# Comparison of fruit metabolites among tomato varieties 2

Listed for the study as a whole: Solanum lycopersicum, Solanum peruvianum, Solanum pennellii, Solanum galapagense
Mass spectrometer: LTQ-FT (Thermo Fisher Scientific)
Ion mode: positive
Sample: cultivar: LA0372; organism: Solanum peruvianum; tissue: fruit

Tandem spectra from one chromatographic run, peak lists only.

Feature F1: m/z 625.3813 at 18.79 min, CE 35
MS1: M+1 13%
[607.369, 100]

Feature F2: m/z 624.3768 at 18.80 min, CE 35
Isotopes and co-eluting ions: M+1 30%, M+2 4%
[606.359, 100]

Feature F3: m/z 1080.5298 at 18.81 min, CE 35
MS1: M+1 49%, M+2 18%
[1062.380, 100]; [948.347, 10]; [930.490, 29]; [918.532, 3]; [900.351, 8]; [768.414, 6]; [738.464, 3]; [624.337, 7]; [606.374, 40]; [462.404, 10]; [444.301, 72]; [426.415, 5]

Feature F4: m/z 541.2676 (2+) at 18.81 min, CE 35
[737.383, 4]; [736.576, 100]; [680.093, 5]; [582.927, 3]; [525.753, 6]; [509.750, 9]; [497.935, 4]; [491.328, 11]

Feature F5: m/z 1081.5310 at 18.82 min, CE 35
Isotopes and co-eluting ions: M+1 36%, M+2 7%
[1063.390, 100]; [949.496, 8]; [931.445, 24]; [930.562, 2]; [919.063, 2]; [901.410, 8]; [769.367, 5]; [625.383, 7]; [624.306, 4]; [607.354, 20]; [606.331, 13]; [463.337, 3]; [462.274, 6]; [445.330, 38]; [444.340, 36]; [427.355, 4]; [426.442, 3]

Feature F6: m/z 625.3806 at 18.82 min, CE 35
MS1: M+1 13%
[607.376, 100]

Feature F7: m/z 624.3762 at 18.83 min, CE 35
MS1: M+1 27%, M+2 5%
[606.361, 100]

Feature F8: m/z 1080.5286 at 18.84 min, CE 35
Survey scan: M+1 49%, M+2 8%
[1062.379, 100]; [948.313, 8]; [930.482, 28]; [918.405, 5]; [900.336, 8]; [768.571, 5]; [624.315, 10]; [606.416, 37]; [462.252, 9]; [444.415, 66]; [426.335, 7]

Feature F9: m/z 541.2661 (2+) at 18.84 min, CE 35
[736.534, 100]; [680.438, 3]; [679.748, 3]; [582.916, 3]; [525.754, 4]; [509.767, 9]; [497.946, 3]; [491.389, 15]

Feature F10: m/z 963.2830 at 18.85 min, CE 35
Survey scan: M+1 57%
[801.028, 100]; [638.988, 2]; [493.078, 23]; [331.180, 84]; [317.286, 3]; [315.144, 7]; [299.088, 2]; [287.171, 2]

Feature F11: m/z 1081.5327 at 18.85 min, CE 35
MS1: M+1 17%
[1063.485, 100]; [1062.836, 13]; [1010.543, 4]; [949.326, 8]; [931.446, 29]; [930.346, 4]; [901.330, 13]; [769.448, 6]; [768.484, 3]; [625.391, 6]; [624.522, 4]; [607.454, 33]; [606.390, 17]; [463.375, 5]; [462.328, 6]; [445.410, 39]; [444.300, 29]; [426.407, 6]

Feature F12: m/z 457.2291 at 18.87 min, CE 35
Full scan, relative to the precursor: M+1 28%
[440.264, 57]; [439.345, 100]; [429.267, 62]; [421.441, 16]; [420.306, 26]; [413.252, 19]; [411.464, 72]; [404.056, 18]; [393.066, 37]; [371.186, 15]; [370.210, 21]; [356.819, 16]; [316.075, 89]; [315.293, 26]; [309.104, 15]; [295.300, 67]; [281.033, 23]; [161.120, 23]

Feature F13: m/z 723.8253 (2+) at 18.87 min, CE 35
[1234.460, 17]; [706.292, 18]; [705.288, 100]; [687.242, 21]; [663.983, 32]; [661.371, 21]; [651.378, 22]; [641.280, 26]; [623.161, 36]; [602.975, 24]; [562.254, 22]; [561.124, 17]; [559.986, 21]; [547.116, 49]; [543.272, 18]; [520.072, 20]; [502.341, 19]; [329.793, 27]

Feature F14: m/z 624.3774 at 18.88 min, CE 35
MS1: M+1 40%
[606.352, 100]

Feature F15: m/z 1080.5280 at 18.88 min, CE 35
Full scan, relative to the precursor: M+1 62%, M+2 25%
[1062.436, 100]; [948.438, 9]; [930.488, 30]; [918.356, 4]; [900.434, 11]; [786.166, 3]; [768.445, 12]; [738.562, 3]; [624.341, 7]; [606.507, 39]; [588.255, 2]; [462.370, 10]; [444.374, 66]; [426.344, 7]

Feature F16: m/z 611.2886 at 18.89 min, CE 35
[593.380, 22]; [579.261, 34]; [450.199, 100]; [449.229, 60]; [448.208, 15]; [438.169, 11]; [437.171, 10]; [436.465, 5]; [399.218, 80]; [398.297, 66]; [397.205, 40]; [370.165, 9]; [369.224, 6]; [367.306, 8]; [366.246, 8]; [236.248, 5]; [196.071, 9]; [195.070, 14]

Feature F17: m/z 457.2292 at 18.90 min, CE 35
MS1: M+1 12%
[449.276, 11]; [447.742, 11]; [440.110, 85]; [439.288, 99]; [429.272, 100]; [421.388, 22]; [413.279, 23]; [411.209, 22]; [376.209, 17]; [375.080, 12]; [344.382, 15]; [331.347, 9]; [316.132, 73]; [315.193, 54]; [294.993, 41]; [286.901, 15]; [286.214, 9]; [257.170, 9]

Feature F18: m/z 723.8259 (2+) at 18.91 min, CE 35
[961.441, 15]; [951.180, 15]; [811.149, 19]; [706.040, 100]; [705.089, 51]; [687.375, 29]; [679.066, 24]; [664.329, 18]; [642.766, 25]; [634.216, 17]; [567.773, 18]; [562.031, 24]; [549.106, 17]; [494.602, 20]; [475.377, 20]; [390.452, 16]; [381.203, 19]; [341.258, 14]

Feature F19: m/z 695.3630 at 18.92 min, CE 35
[678.341, 42]; [677.333, 15]; [531.276, 42]; [513.309, 13]; [474.254, 44]; [457.186, 27]; [310.278, 2]; [293.226, 100]; [236.214, 4]; [222.129, 57]

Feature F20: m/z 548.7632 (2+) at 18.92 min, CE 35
[683.881, 12]; [682.328, 19]; [668.278, 10]; [583.413, 46]; [537.674, 12]; [536.846, 22]; [531.364, 30]; [530.202, 100]; [511.953, 20]; [503.502, 11]; [495.504, 12]; [461.247, 14]; [451.418, 18]; [427.119, 13]; [387.093, 12]; [386.252, 17]; [339.514, 11]; [265.125, 12]

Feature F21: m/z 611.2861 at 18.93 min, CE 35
[593.324, 26]; [579.346, 46]; [562.307, 5]; [450.270, 100]; [449.333, 63]; [448.393, 22]; [438.348, 11]; [437.181, 10]; [399.272, 86]; [398.253, 67]; [397.283, 36]; [370.176, 8]; [369.260, 8]; [367.246, 11]; [366.258, 7]; [237.250, 6]; [196.091, 8]; [195.035, 15]

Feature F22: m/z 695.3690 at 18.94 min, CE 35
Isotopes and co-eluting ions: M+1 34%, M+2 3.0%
[678.360, 48]; [677.418, 20]; [531.274, 52]; [513.355, 22]; [474.361, 50]; [457.218, 33]; [294.283, 4]; [293.150, 100]; [236.086, 4]; [222.130, 69]

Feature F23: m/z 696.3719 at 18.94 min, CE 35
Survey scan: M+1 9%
[679.487, 62]; [678.426, 36]; [532.348, 62]; [531.309, 24]; [514.446, 15]; [513.347, 5]; [475.351, 46]; [474.347, 26]; [458.331, 32]; [457.238, 21]; [294.212, 64]; [293.223, 100]; [236.212, 5]; [223.170, 31]; [222.181, 83]; [221.229, 8]

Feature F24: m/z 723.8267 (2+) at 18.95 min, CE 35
[961.765, 86]; [954.638, 34]; [792.051, 100]; [740.274, 57]; [704.934, 71]; [687.225, 53]; [679.538, 40]; [661.192, 42]; [593.769, 41]; [561.274, 48]; [554.753, 37]; [521.755, 41]; [505.450, 57]; [494.294, 28]; [457.079, 68]; [391.167, 48]; [366.705, 40]; [241.482, 37]

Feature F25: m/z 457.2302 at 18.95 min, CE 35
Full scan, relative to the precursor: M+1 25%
[448.659, 20]; [447.922, 39]; [440.130, 61]; [439.240, 100]; [431.798, 23]; [429.186, 34]; [427.279, 24]; [421.376, 45]; [416.214, 17]; [413.179, 21]; [410.887, 21]; [375.978, 19]; [370.315, 19]; [359.008, 21]; [315.211, 22]; [308.282, 18]; [293.168, 50]; [281.257, 23]

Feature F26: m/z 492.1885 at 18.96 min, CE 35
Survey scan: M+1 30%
[474.152, 100]; [456.146, 3]; [330.137, 27]; [312.194, 24]; [177.031, 9]

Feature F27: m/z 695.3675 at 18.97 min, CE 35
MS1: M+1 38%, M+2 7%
[679.477, 3]; [678.351, 58]; [677.340, 18]; [532.491, 2]; [531.289, 50]; [513.378, 17]; [475.342, 2]; [474.379, 51]; [457.273, 35]; [294.334, 3]; [293.249, 100]; [236.188, 7]; [222.143, 87]

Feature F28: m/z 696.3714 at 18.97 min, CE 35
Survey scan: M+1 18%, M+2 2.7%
[679.338, 66]; [678.310, 28]; [532.337, 60]; [531.393, 25]; [514.435, 23]; [513.370, 6]; [475.387, 47]; [474.293, 26]; [458.250, 31]; [457.292, 23]; [294.241, 73]; [293.206, 100]; [237.179, 5]; [236.196, 9]; [223.228, 44]; [222.168, 87]

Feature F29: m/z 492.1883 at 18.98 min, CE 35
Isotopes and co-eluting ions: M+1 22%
[474.207, 100]; [456.188, 8]; [448.235, 5]; [404.061, 2]; [330.155, 54]; [312.219, 38]; [177.173, 31]

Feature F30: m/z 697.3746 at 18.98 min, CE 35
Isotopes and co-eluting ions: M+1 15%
[680.436, 99]; [679.381, 37]; [533.330, 77]; [532.352, 46]; [531.340, 12]; [515.491, 25]; [514.530, 14]; [476.325, 55]; [475.318, 52]; [474.284, 21]; [459.217, 29]; [458.231, 27]; [295.259, 53]; [294.250, 100]; [293.231, 97]; [224.202, 22]; [223.149, 82]; [222.140, 89]

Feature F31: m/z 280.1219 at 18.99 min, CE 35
[263.181, 6]; [262.095, 100]; [245.190, 3]; [244.109, 18]; [120.144, 11]

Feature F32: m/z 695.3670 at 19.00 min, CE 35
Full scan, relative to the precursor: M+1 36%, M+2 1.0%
[679.542, 3]; [678.389, 41]; [677.573, 22]; [531.336, 49]; [513.344, 17]; [474.252, 41]; [457.342, 24]; [293.229, 100]; [236.214, 4]; [222.133, 69]

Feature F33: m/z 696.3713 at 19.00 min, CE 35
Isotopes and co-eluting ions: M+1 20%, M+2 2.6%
[679.377, 66]; [678.351, 30]; [532.428, 61]; [531.349, 28]; [514.404, 14]; [513.267, 5]; [475.272, 61]; [474.257, 32]; [458.294, 30]; [457.256, 22]; [294.196, 78]; [293.239, 100]; [237.140, 4]; [236.088, 4]; [223.107, 41]; [222.104, 97]; [221.128, 10]

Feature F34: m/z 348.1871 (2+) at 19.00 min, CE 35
[532.388, 23]; [531.288, 100]; [474.368, 10]; [339.769, 3]; [293.191, 2]; [266.868, 14]; [266.183, 88]; [258.311, 3]; [257.668, 24]; [222.228, 11]; [165.136, 16]; [124.145, 3]; [123.064, 51]

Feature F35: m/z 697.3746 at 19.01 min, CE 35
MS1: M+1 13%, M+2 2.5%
[680.423, 91]; [679.483, 38]; [533.287, 70]; [532.289, 35]; [531.389, 13]; [515.332, 19]; [476.338, 58]; [475.273, 40]; [474.227, 21]; [459.348, 27]; [458.298, 30]; [457.239, 14]; [295.228, 45]; [294.183, 100]; [293.260, 92]; [224.216, 26]; [223.146, 60]; [222.142, 88]

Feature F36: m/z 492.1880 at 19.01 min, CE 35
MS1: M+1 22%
[474.199, 80]; [460.278, 2]; [456.147, 6]; [448.248, 3]; [330.190, 100]; [312.111, 30]; [177.045, 43]; [144.958, 6]

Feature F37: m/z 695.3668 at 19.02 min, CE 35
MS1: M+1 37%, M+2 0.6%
[678.366, 49]; [677.340, 15]; [531.357, 52]; [513.444, 17]; [474.259, 45]; [457.225, 33]; [293.284, 100]; [236.223, 4]; [222.100, 81]

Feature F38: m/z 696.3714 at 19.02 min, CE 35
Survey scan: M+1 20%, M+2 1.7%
[679.414, 50]; [678.444, 29]; [532.304, 48]; [531.301, 15]; [514.331, 15]; [513.314, 6]; [475.325, 54]; [474.207, 27]; [458.254, 30]; [457.245, 20]; [294.226, 73]; [293.218, 100]; [236.254, 3]; [223.213, 32]; [222.139, 76]; [221.259, 8]

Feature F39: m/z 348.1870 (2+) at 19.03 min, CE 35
[532.403, 19]; [531.265, 100]; [475.473, 2]; [474.292, 9]; [310.221, 3]; [293.146, 2]; [266.272, 93]; [258.279, 5]; [257.604, 25]; [222.094, 9]; [165.138, 15]; [123.038, 50]

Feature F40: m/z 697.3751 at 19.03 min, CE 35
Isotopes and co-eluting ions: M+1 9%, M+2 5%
[680.410, 80]; [679.354, 42]; [533.274, 63]; [532.314, 45]; [531.281, 14]; [515.469, 16]; [514.435, 14]; [476.393, 54]; [475.311, 57]; [474.250, 19]; [459.212, 29]; [458.223, 22]; [295.302, 41]; [294.164, 100]; [293.181, 80]; [224.251, 30]; [223.145, 64]; [222.157, 93]

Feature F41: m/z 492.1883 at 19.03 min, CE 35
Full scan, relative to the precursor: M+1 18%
[474.135, 57]; [461.069, 4]; [456.259, 10]; [438.414, 6]; [435.334, 2]; [431.295, 2]; [428.358, 3]; [402.278, 3]; [384.658, 2]; [330.197, 100]; [328.832, 3]; [312.213, 23]; [177.072, 38]; [145.061, 5]

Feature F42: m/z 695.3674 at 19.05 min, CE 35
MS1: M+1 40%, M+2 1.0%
[679.404, 4]; [678.321, 42]; [677.470, 15]; [531.295, 47]; [513.284, 15]; [474.303, 54]; [457.251, 30]; [293.164, 100]; [236.242, 6]; [222.182, 78]; [221.211, 8]

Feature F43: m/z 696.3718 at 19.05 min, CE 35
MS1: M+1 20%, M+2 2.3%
[679.355, 76]; [678.402, 28]; [532.381, 61]; [531.411, 20]; [514.447, 20]; [513.263, 5]; [475.335, 55]; [474.291, 32]; [458.282, 27]; [457.227, 19]; [294.301, 83]; [293.225, 100]; [236.123, 7]; [223.184, 44]; [222.100, 89]; [221.246, 8]

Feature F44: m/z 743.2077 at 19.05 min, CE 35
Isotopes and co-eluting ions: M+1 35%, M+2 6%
[725.190, 17]; [724.370, 20]; [708.697, 6]; [707.238, 7]; [693.467, 5]; [683.056, 3]; [652.281, 4]; [611.234, 16]; [610.575, 9]; [597.130, 16]; [579.023, 5]; [507.319, 4]; [489.030, 3]; [465.121, 17]; [435.003, 12]; [345.086, 6]; [317.355, 3]; [303.255, 100]

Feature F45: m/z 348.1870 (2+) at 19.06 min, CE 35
[532.396, 23]; [531.267, 100]; [474.298, 9]; [310.320, 4]; [266.767, 15]; [266.132, 80]; [258.314, 4]; [257.585, 28]; [222.105, 12]; [165.122, 18]; [124.201, 3]; [123.094, 46]

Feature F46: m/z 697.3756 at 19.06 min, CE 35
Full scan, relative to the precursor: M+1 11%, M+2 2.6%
[680.329, 94]; [679.354, 37]; [533.412, 56]; [532.368, 35]; [531.289, 11]; [515.355, 22]; [514.473, 11]; [476.288, 55]; [475.321, 37]; [474.327, 17]; [459.231, 27]; [458.267, 27]; [295.317, 48]; [294.186, 92]; [293.128, 85]; [224.194, 22]; [223.119, 56]; [222.083, 100]

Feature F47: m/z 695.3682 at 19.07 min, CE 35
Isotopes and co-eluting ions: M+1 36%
[678.410, 45]; [677.458, 15]; [531.398, 51]; [513.322, 14]; [474.277, 54]; [457.251, 33]; [293.194, 100]; [236.192, 5]; [222.142, 87]

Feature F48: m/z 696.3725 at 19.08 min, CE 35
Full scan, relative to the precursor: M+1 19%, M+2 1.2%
[679.315, 60]; [678.360, 23]; [532.323, 65]; [531.299, 23]; [514.370, 20]; [513.285, 7]; [475.344, 55]; [474.287, 25]; [458.324, 32]; [457.379, 15]; [456.681, 5]; [294.279, 63]; [293.238, 100]; [237.053, 4]; [236.206, 9]; [223.171, 40]; [222.099, 87]

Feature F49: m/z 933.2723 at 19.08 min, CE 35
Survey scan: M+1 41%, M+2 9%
[771.036, 100]; [479.151, 26]; [317.154, 82]; [302.101, 6]

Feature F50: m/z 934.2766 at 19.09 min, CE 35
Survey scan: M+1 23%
[772.162, 100]; [771.229, 28]; [480.120, 17]; [479.101, 17]; [318.145, 35]; [317.149, 75]; [303.238, 5]; [302.119, 5]

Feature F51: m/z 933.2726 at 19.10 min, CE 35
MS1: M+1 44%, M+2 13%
[771.051, 100]; [479.120, 25]; [317.120, 96]; [302.160, 7]; [274.162, 2]

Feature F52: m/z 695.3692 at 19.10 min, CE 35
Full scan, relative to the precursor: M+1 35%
[679.440, 2]; [678.341, 39]; [677.400, 17]; [531.440, 50]; [513.472, 14]; [474.271, 52]; [457.244, 30]; [293.198, 100]; [236.234, 5]; [222.163, 79]; [221.200, 9]

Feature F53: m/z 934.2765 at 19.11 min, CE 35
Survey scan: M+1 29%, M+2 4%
[772.086, 100]; [771.249, 26]; [480.135, 16]; [479.055, 17]; [318.093, 37]; [317.102, 73]; [303.112, 4]; [302.095, 5]

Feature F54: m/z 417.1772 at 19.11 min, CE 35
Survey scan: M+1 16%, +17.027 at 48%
[407.664, 29]; [403.128, 34]; [400.288, 9]; [399.275, 100]; [389.137, 23]; [381.294, 16]; [373.101, 8]; [371.335, 22]; [360.024, 20]; [356.782, 33]; [331.331, 6]; [319.210, 13]; [304.373, 23]; [287.314, 7]; [254.967, 14]; [221.219, 23]; [217.222, 11]; [187.054, 18]

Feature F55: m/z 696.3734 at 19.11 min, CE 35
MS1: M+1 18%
[679.324, 72]; [678.366, 25]; [532.311, 59]; [531.322, 20]; [514.384, 22]; [513.304, 6]; [475.294, 47]; [474.327, 26]; [458.211, 33]; [457.145, 19]; [294.152, 64]; [293.131, 100]; [236.208, 4]; [223.149, 32]; [222.153, 95]; [221.094, 7]

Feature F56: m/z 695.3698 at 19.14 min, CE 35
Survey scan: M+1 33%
[679.367, 3]; [678.405, 40]; [677.363, 18]; [532.395, 3]; [531.291, 51]; [514.368, 3]; [513.365, 11]; [474.331, 45]; [457.200, 27]; [456.523, 2]; [293.194, 100]; [236.174, 8]; [222.159, 67]

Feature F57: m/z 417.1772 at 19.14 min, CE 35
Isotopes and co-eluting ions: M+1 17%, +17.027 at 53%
[407.955, 50]; [400.235, 17]; [399.302, 83]; [398.359, 100]; [372.734, 9]; [353.059, 7]; [348.978, 21]; [330.355, 31]; [314.303, 11]; [308.274, 12]; [301.208, 33]; [270.037, 16]; [266.309, 10]; [185.143, 10]; [173.066, 18]; [167.054, 10]; [149.084, 14]; [131.994, 11]

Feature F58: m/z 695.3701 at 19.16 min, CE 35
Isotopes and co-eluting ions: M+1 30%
[678.459, 32]; [677.597, 21]; [531.288, 51]; [514.738, 2]; [513.346, 15]; [474.243, 48]; [457.293, 30]; [293.253, 100]; [236.227, 5]; [222.104, 73]; [221.079, 6]

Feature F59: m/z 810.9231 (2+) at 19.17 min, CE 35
[1222.564, 5]; [1221.521, 7]; [1165.584, 9]; [1164.523, 16]; [1065.396, 8]; [995.388, 4]; [994.406, 3]; [794.078, 5]; [793.154, 6]; [788.514, 9]; [787.846, 13]; [737.447, 6]; [736.565, 100]; [727.629, 6]; [722.553, 15]; [680.892, 5]; [680.046, 46]; [666.057, 11]

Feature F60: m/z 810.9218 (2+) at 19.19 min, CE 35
[1222.572, 5]; [1221.434, 6]; [1166.626, 2]; [1165.523, 10]; [1164.441, 15]; [1066.498, 3]; [1065.450, 9]; [794.042, 5]; [793.214, 8]; [788.141, 18]; [737.552, 7]; [736.543, 100]; [727.744, 4]; [722.573, 14]; [680.467, 27]; [679.836, 30]; [666.035, 13]; [456.333, 2]

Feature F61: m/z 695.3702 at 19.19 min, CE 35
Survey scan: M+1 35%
[678.369, 48]; [677.430, 21]; [532.610, 2]; [531.351, 58]; [513.282, 20]; [474.282, 53]; [457.232, 37]; [294.304, 2]; [293.314, 100]; [236.214, 5]; [222.246, 77]

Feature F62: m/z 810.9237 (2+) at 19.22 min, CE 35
[1221.608, 12]; [1165.543, 14]; [1164.502, 30]; [1066.497, 6]; [1065.434, 11]; [994.509, 7]; [793.689, 10]; [792.969, 7]; [788.995, 6]; [788.082, 31]; [736.958, 92]; [736.307, 100]; [727.615, 9]; [723.177, 10]; [722.354, 14]; [680.523, 40]; [679.847, 56]; [666.055, 20]

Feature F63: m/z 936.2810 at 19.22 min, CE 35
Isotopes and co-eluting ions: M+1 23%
[917.492, 9]; [774.120, 100]; [773.088, 32]; [772.146, 22]; [771.181, 3]; [482.155, 7]; [481.051, 9]; [480.061, 8]; [479.015, 8]; [320.231, 12]; [319.148, 29]; [318.128, 50]; [317.154, 44]; [303.078, 3]; [302.229, 3]

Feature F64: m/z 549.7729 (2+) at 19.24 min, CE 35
[756.328, 17]; [742.072, 19]; [624.396, 64]; [540.399, 18]; [532.332, 48]; [531.174, 100]; [526.716, 23]; [513.194, 17]; [496.067, 43]; [489.762, 21]; [452.712, 17]; [448.340, 30]; [441.015, 23]; [420.273, 47]; [412.401, 20]; [387.251, 50]; [369.298, 25]; [343.287, 17]

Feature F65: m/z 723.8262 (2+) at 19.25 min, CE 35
[997.503, 13]; [975.067, 13]; [933.848, 23]; [914.783, 31]; [863.111, 18]; [751.297, 15]; [705.148, 100]; [702.490, 13]; [663.000, 28]; [661.747, 16]; [657.519, 26]; [642.570, 14]; [574.570, 15]; [561.251, 28]; [495.003, 18]; [463.144, 15]; [367.187, 13]; [250.526, 14]

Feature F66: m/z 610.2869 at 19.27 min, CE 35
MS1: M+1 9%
[593.331, 2]; [592.412, 100]; [578.370, 10]; [575.253, 3]; [449.239, 38]; [448.231, 19]; [437.333, 4]; [436.127, 2]; [435.344, 2]; [398.342, 38]; [397.251, 19]; [369.304, 4]; [366.253, 5]; [365.200, 2]; [236.198, 2]; [195.115, 5]

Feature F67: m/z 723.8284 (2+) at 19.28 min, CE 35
[989.361, 30]; [907.078, 30]; [827.208, 17]; [808.557, 19]; [706.391, 36]; [705.307, 100]; [669.128, 28]; [663.336, 20]; [656.518, 18]; [562.551, 19]; [558.061, 22]; [547.240, 21]; [505.173, 19]; [490.159, 29]; [436.182, 18]; [351.021, 27]; [312.925, 18]; [242.150, 24]

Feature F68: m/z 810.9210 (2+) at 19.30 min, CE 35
[1222.510, 5]; [1221.573, 7]; [1165.513, 8]; [1164.499, 16]; [1065.462, 8]; [994.507, 4]; [793.437, 4]; [792.617, 4]; [788.939, 3]; [788.054, 18]; [737.449, 6]; [736.567, 100]; [727.607, 4]; [723.080, 7]; [722.398, 6]; [680.483, 28]; [679.800, 24]; [666.081, 16]

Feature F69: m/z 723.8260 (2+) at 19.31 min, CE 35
[1150.390, 54]; [1010.109, 68]; [864.502, 61]; [842.446, 100]; [841.264, 65]; [787.545, 54]; [711.936, 69]; [705.148, 83]; [699.564, 59]; [686.607, 64]; [666.516, 51]; [657.076, 74]; [605.415, 68]; [604.207, 74]; [593.292, 47]; [562.025, 43]; [526.973, 77]; [469.694, 53]

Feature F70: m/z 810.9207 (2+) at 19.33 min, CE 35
[1222.574, 4]; [1221.585, 7]; [1166.627, 3]; [1165.573, 8]; [1164.572, 17]; [1066.508, 4]; [1065.471, 7]; [994.399, 4]; [801.741, 3]; [793.210, 8]; [788.130, 20]; [737.353, 12]; [736.527, 100]; [727.660, 3]; [722.637, 14]; [680.477, 20]; [679.807, 27]; [666.023, 13]

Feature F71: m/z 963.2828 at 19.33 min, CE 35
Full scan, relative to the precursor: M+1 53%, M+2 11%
[801.041, 100]; [478.991, 22]; [317.163, 79]; [302.143, 6]

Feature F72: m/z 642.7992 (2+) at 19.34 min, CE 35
[882.621, 9]; [778.171, 16]; [625.196, 100]; [624.171, 70]; [615.434, 10]; [614.408, 66]; [610.288, 10]; [606.133, 11]; [598.335, 19]; [549.333, 15]; [507.332, 10]; [478.199, 21]; [449.246, 12]; [448.245, 26]; [431.356, 18]; [430.305, 60]; [429.251, 36]; [316.871, 10]

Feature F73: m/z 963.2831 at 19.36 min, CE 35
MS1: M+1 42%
[801.009, 100]; [479.025, 26]; [317.129, 89]; [302.043, 5]

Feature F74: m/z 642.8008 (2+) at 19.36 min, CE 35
[626.834, 8]; [625.334, 100]; [624.164, 94]; [615.478, 15]; [614.243, 51]; [610.204, 11]; [606.084, 9]; [599.330, 8]; [598.126, 10]; [581.866, 8]; [513.342, 9]; [480.051, 20]; [478.169, 14]; [450.398, 7]; [430.371, 41]; [429.112, 18]; [398.208, 14]; [397.134, 8]
